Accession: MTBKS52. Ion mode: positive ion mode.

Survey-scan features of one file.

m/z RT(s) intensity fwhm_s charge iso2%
110.518 685 1.0e1 3 - -
111.522 686 5.4e1 5 - -
154.978 686 3.4e1 5 - -
223.994 686 3.2e1 9 - -
139.022 686 1.6e1 5 - -
137.971 686 1.0e1 4 - -
112.520 688 3.0e1 8 - -
112.963 688 1.1e1 7 - -
143.963 688 4.9e1 8 - -
156.972 689 2.0e1 4 - -
159.960 689 1.2e1 5 - -
140.996 690 2.4e1 4 - -
109.023 690 6.1e0 7 - -
149.956 691 1.6e1 4 - -
117.972 691 7.1e0 4 - -
130.970 691 4.4e1 42 - -
129.037 691 1.1e1 5 - -
158.001 692 1.6e1 5 - -
357.258 692 6.1e0 8 - -
167.997 692 4.1e0 4 - -
188.977 692 1.5e1 4 - -
140.957 692 1.4e1 12 - -
125.960 693 7.1e0 5 - -
141.957 693 6.9e1 5 - -
169.973 693 1.3e1 7 - -
282.920 694 1.3e1 5 - -
159.975 694 1.3e1 4 - -
108.013 694 4.1e0 7 - -
102.028 695 8.8e0 3 - -
274.878 695 1.2e1 6 - -
113.966 696 3.8e1 7 - -
137.958 696 7.1e0 3 - -
100.509 696 4.6e1 14 - -
241.901 696 3.8e1 4 - -
101.067 696 1.8e1 4 - -
111.519 697 5.0e1 13 - -
156.984 697 1.7e1 8 - -
100.007 697 1.8e1 4 - -
142.986 697 1.6e1 6 - -
160.995 697 6.7e0 6 - -
140.953 698 2.0e1 4 - -
112.515 698 2.7e1 5 - -
113.016 698 2.6e1 3 - -
113.521 699 6.1e0 6 - -
223.992 700 3.1e1 4 - -
144.992 700 1.1e1 5 - -
109.513 700 6.4e0 3 - -
241.884 700 3.2e1 4 - -
102.030 700 9.1e0 2 - -
143.009 700 8.8e0 4 - -
101.010 700 6.2e0 3 - -
151.987 700 6.1e0 4 - -
144.987 701 1.2e1 11 - -
129.036 701 7.2e0 5 - -
109.017 701 6.9e0 7 - -
226.001 701 4.1e0 4 - -
124.960 702 6.1e0 3 - -
111.522 703 5.8e1 8 - -
100.510 705 4.5e1 22 - -
128.957 705 2.6e1 7 - -
537.248 706 7.1e0 3 - -
239.889 706 7.1e0 5 - -
113.973 707 2.9e1 3 - -
142.992 707 1.6e1 5 - -
109.027 707 5.1e0 3 - -
119.052 707 6.5e0 10 - -
102.511 707 6.1e0 5 - -
179.017 707 4.0e0 3 - -
114.026 708 1.4e1 4 - -
125.974 708 1.0e1 5 - -
141.981 709 4.2e1 2 - -
284.922 709 2.3e1 3 - -
101.082 709 1.3e1 5 - -
130.006 709 6.3e0 6 - -
151.999 709 5.0e0 4 - -
110.019 710 7.5e1 19 - -
143.962 710 4.9e1 4 - -
186.963 710 8.2e1 3 - -
139.986 710 4.2e1 7 - -
113.967 711 4.2e1 14 - -
370.829 712 3.9e0 3 - -
115.975 712 1.1e1 2 - -
100.018 713 1.4e1 5 - -
155.960 713 4.1e0 5 - -
142.992 713 1.5e1 5 - -
130.030 714 4.1e0 4 - -
144.983 714 1.6e1 6 - -
188.990 714 5.1e0 5 - -
149.998 715 9.1e0 4 - -
117.952 715 7.1e0 4 - -
195.989 715 2.3e1 4 - -
357.270 716 8.7e1 4 - -
112.520 716 3.4e1 9 - -
110.516 716 1.2e1 3 - -
101.515 716 1.1e1 4 - -
119.014 716 5.6e0 3 - -
100.505 717 5.0e1 3 - -
358.267 717 2.3e1 4 - -
139.996 717 4.6e1 3 - -
128.971 717 1.2e1 3 - -
356.848 717 4.1e0 6 - -
291.260 718 1.1e1 4 - -
154.976 718 4.4e1 3 - -
143.961 719 4.7e1 7 - -
101.068 719 1.5e1 4 - -
141.958 719 5.9e1 5 - -
533.402 720 1.8e1 6 - -
140.958 720 3.7e1 8 - -
165.988 721 3.0e1 3 - -
139.991 721 4.6e1 6 - -
111.516 721 4.0e1 3 - -
139.021 721 1.1e1 5 - -
102.014 722 8.6e0 4 - -
128.953 722 2.9e1 8 - -
126.974 722 1.8e1 9 - -
158.019 722 1.0e1 4 - -
169.995 722 8.2e0 5 - -
303.869 722 8.1e0 3 - -
147.047 723 8.0e0 4 - -
445.326 723 5.1e1 4 - -
313.236 723 4.9e1 4 - -
154.972 723 4.4e1 2 - -
111.522 724 5.4e1 9 - -
108.021 724 1.3e1 4 - -
410.338 724 9.5e0 2 - -
114.010 724 7.7e0 6 - -
241.889 725 4.5e1 5 - -
165.988 727 4.4e1 3 - -
489.331 727 3.1e1 7 - -
130.965 729 2.5e1 3 - -
142.960 729 1.4e1 6 - -
115.967 730 1.6e1 10 - -
100.012 730 1.3e1 7 - -
327.251 730 3.0e1 7 - -
109.026 730 8.1e0 6 - -
109.521 731 8.9e0 5 - -
182.968 732 8.5e1 5 - -
143.965 732 5.3e1 5 - -
141.959 732 8.6e1 6 - -
110.019 733 7.4e1 5 - -
111.525 733 6.5e1 5 - -
149.947 733 1.3e1 3 - -
303.879 733 1.1e1 5 - -
101.005 733 8.1e0 4 - -
186.979 733 6.4e1 3 - -
165.984 733 3.3e1 11 - -
111.969 733 1.2e1 3 - -
185.999 734 1.0e1 4 - -
113.016 735 3.8e1 24 - -
130.965 735 2.1e1 4 - -
115.975 735 1.1e1 8 - -
143.962 736 4.9e1 3 - -
101.074 736 3.2e1 11 - -
245.871 737 1.2e1 4 - -
119.009 738 6.1e0 8 - -
126.972 738 1.8e1 4 - -
100.008 738 1.2e1 5 - -
101.505 738 9.5e0 3 - -
284.911 739 2.0e1 6 - -
223.993 739 6.9e1 6 - -
100.013 739 1.6e1 7 - -
147.055 739 6.8e0 4 - -
112.514 740 2.7e1 4 - -
101.078 740 2.3e1 4 - -
111.523 740 6.9e1 27 - -
100.508 740 5.4e1 4 - -
140.954 741 3.2e1 9 - -
130.972 741 3.7e1 7 - -
195.996 741 2.9e1 11 - -
108.966 741 1.1e1 3 - -
119.004 741 4.1e0 6 - -
139.990 742 4.7e1 13 - -
112.971 742 6.4e0 5 - -
137.968 743 1.9e1 9 - -
103.514 743 6.1e0 4 - -
101.070 744 3.1e1 3 - -
101.510 744 1.0e1 5 - -
109.022 744 9.1e0 10 - -
130.010 744 8.1e0 5 - -
117.965 744 6.1e0 5 - -
141.963 744 8.9e1 3 - -
517.395 744 1.4e1 3 - -
341.813 745 5.1e0 6 - -
110.020 746 8.0e1 19 - -
116.970 746 3.0e0 3 - -
101.015 746 9.6e0 3 - -
113.013 747 2.9e1 4 - -
153.948 747 1.1e1 3 - -
140.958 747 3.4e1 7 - -
109.518 747 1.0e1 5 - -
354.910 747 9.1e0 4 - -
154.965 748 4.8e1 4 - -
124.972 749 9.1e0 3 - -
111.941 749 5.1e0 6 - -
115.970 749 1.1e1 4 - -
108.019 749 1.1e1 4 - -
517.372 752 2.1e1 4 - -
124.952 752 1.5e1 5 - -
128.955 752 1.7e1 5 - -
139.991 753 5.2e1 5 - -
169.974 753 9.1e0 4 - -
113.967 753 3.5e1 6 - -
130.026 753 5.1e0 4 - -
143.963 754 5.8e1 10 - -
113.014 754 3.4e1 6 - -
242.886 754 9.1e0 4 - -
185.979 754 8.1e0 4 - -
112.516 755 3.3e1 4 - -
153.948 755 1.2e1 5 - -
108.020 755 1.1e1 4 - -
145.968 756 1.8e1 5 - -
408.361 756 6.1e0 4 - -
100.015 757 1.9e1 3 - -
144.984 757 1.8e1 4 - -
115.981 758 9.4e0 5 - -
155.980 758 7.7e0 3 - -
113.018 758 3.8e1 14 - -
243.880 758 1.6e1 5 - -
100.011 760 1.5e1 6 - -
187.979 760 5.1e0 4 - -
139.992 761 6.5e1 3 - -
140.954 761 2.7e1 4 - -
141.963 761 8.7e1 14 - -
154.973 761 7.1e1 10 - -
166.945 761 1.0e1 4 - -
241.881 762 3.2e1 5 - -
145.958 762 2.4e1 3 - -
158.010 762 1.4e1 4 - -
101.039 763 1.2e1 5 - -
152.976 763 8.5e0 8 - -
284.931 763 1.6e1 5 - -
101.067 764 2.1e1 4 - -
126.982 764 1.1e1 6 - -
112.965 764 9.5e0 6 - -
102.097 764 4.1e0 5 - -
130.971 764 2.1e1 5 - -
140.952 765 2.7e1 5 - -
110.518 765 1.1e1 5 - -
100.014 766 1.7e1 8 - -
151.992 766 1.1e1 4 - -
111.524 767 6.1e1 4 - -
244.878 767 6.2e0 6 - -
139.988 768 4.6e1 5 - -
112.521 768 4.5e1 7 - -
139.025 769 1.5e1 5 - -
172.972 769 1.1e1 4 - -
110.510 769 8.1e0 3 - -
241.882 769 3.2e1 4 - -
183.963 769 1.7e1 8 - -
111.521 770 6.7e1 3 - -
110.020 771 7.7e1 20 - -
195.998 771 4.2e1 4 - -
126.978 771 1.6e1 4 - -
156.988 771 1.3e1 5 - -
143.962 772 5.3e1 4 - -
241.892 772 3.7e1 6 - -
112.514 772 3.9e1 6 - -
102.034 772 1.4e1 4 - -
117.960 772 8.1e0 4 - -
165.989 773 4.1e1 5 - -
143.967 774 6.5e1 4 - -
111.529 774 4.8e1 3 - -
385.324 774 2.2e1 4 - -
115.970 774 1.4e1 6 - -
109.522 774 6.1e0 11 - -
100.010 775 1.7e1 6 - -
100.510 775 6.1e1 36 - -
108.020 775 1.4e1 4 - -
141.965 776 8.5e1 9 - -
113.018 776 4.3e1 13 - -
126.973 778 1.8e1 5 - -
140.999 778 4.8e1 7 - -
140.949 778 2.7e1 6 - -
146.971 779 1.0e1 6 - -
108.521 779 5.1e0 7 - -
111.935 779 5.4e0 4 - -
139.030 780 1.0e1 5 - -
141.959 780 6.5e1 6 - -
112.518 780 3.6e1 4 - -
101.073 780 3.3e1 8 - -
139.007 780 6.1e0 5 - -
152.971 781 8.5e0 5 - -
108.025 781 1.4e1 4 - -
172.979 782 2.5e1 7 - -
137.964 782 1.9e1 2 - -
158.003 782 1.7e1 7 - -
153.953 782 1.2e1 4 - -
575.449 782 9.1e0 3 - -
155.966 783 8.1e0 7 - -
128.953 783 1.4e1 7 - -
111.462 783 6.1e0 6 - -
153.984 784 1.2e1 4 - -
195.999 785 4.2e1 4 - -
114.015 785 1.4e1 3 - -
183.970 786 2.0e1 3 - -
110.020 786 7.9e1 56 - -
110.522 786 1.9e1 13 - -
285.890 787 7.6e0 6 - -
231.948 787 6.1e0 4 - -
166.979 787 2.8e1 5 - -
130.014 787 6.3e0 6 - -
142.981 788 2.4e1 8 - -
149.990 788 1.9e1 5 - -
154.975 789 6.9e1 8 - -
119.020 789 1.4e1 3 - -
125.965 790 1.9e1 7 - -
101.021 790 8.1e0 4 - -
165.992 790 4.4e1 6 - -
113.966 791 3.2e1 6 - -
129.039 791 9.1e0 7 - -
119.013 791 8.1e0 4 - -
112.521 792 4.2e1 8 - -
153.970 792 2.4e1 10 - -
183.969 793 2.5e1 4 - -
139.024 794 1.9e1 3 - -
111.521 796 7.4e1 23 - -
113.968 796 2.7e1 7 - -
531.369 796 1.5e1 5 - -
151.975 797 1.7e1 3 - -
145.962 798 3.0e1 6 - -
178.990 798 1.2e1 4 - -
101.509 798 1.0e1 7 - -
138.970 798 9.3e0 4 - -
115.967 798 1.6e1 3 - -
125.976 799 1.6e1 4 - -
108.018 799 1.4e1 3 - -
154.971 800 6.5e1 7 1 -
100.009 800 2.0e1 7 - -
114.014 800 1.4e1 5 - -
102.032 800 1.2e1 6 - -
111.525 801 6.9e1 2 - -
126.979 801 1.2e1 3 - -
158.005 801 8.3e0 3 - -
158.967 801 6.5e1 10 - -
464.448 802 6.9e0 5 - -
452.400 802 4.1e0 6 - -
113.019 803 4.7e1 19 - -
101.069 803 2.8e1 7 - -
114.017 804 1.3e1 4 - -
102.507 804 5.7e0 5 - -
399.293 804 7.1e0 5 - -
112.521 805 4.7e1 5 - -
145.959 805 2.9e1 4 - -
101.009 806 1.0e1 3 - -
146.988 806 7.3e0 2 - -
112.516 808 3.8e1 7 - -
592.649 808 6.6e0 4 - -
119.012 808 6.1e0 7 - -
487.425 808 1.0e1 6 - -
160.985 809 9.1e0 6 - -
306.907 810 9.8e0 5 - -
113.518 810 9.1e0 5 - -
108.023 810 1.4e1 6 - -
490.421 810 5.1e0 6 - -
143.964 811 7.1e1 12 - -
140.996 811 4.4e1 5 - -
113.969 811 2.7e1 6 - -
185.985 811 1.4e1 5 - -
114.016 812 1.5e1 6 - -
145.955 812 2.0e1 3 - -
125.967 812 1.9e1 2 - -
110.514 813 1.2e1 5 - -
110.967 814 7.1e0 2 - -
142.991 815 2.2e1 4 - -
124.966 815 1.3e1 3 - -
157.003 815 1.1e1 3 - -
443.330 816 2.4e1 5 - -
110.518 816 8.3e0 5 - -
112.522 817 4.2e1 4 - -
100.019 817 2.6e1 5 - -
487.368 817 1.5e1 3 - -
113.964 818 2.0e1 6 - -
100.511 818 7.5e1 42 - -
154.971 820 6.5e1 6 - -
159.966 820 1.0e1 4 - -
101.073 821 3.6e1 8 - -
112.534 821 2.2e1 5 - -
564.600 821 8.1e0 4 - -
140.997 823 5.3e1 11 - -
635.571 823 3.8e0 4 - -
166.982 823 1.2e1 5 - -
100.512 824 6.6e1 8 - -
635.571 825 3.8e0 4 - -
224.987 825 3.0e1 3 - -
102.036 825 1.0e1 4 - -
606.590 826 1.2e1 7 - -
101.069 827 2.9e1 3 - -
100.011 827 2.0e1 4 - -
114.017 827 1.1e1 4 - -
145.950 829 2.8e1 4 - -
153.963 829 1.6e1 8 - -
676.627 829 6.1e0 6 - -
576.530 830 1.2e1 5 - -
187.984 830 7.1e0 6 - -
154.967 830 4.8e1 6 - -
256.905 831 1.4e1 6 - -
149.986 831 8.1e0 6 - -
492.461 832 1.5e1 4 - -
139.989 832 6.5e1 20 - -
101.072 832 3.1e1 2 - -
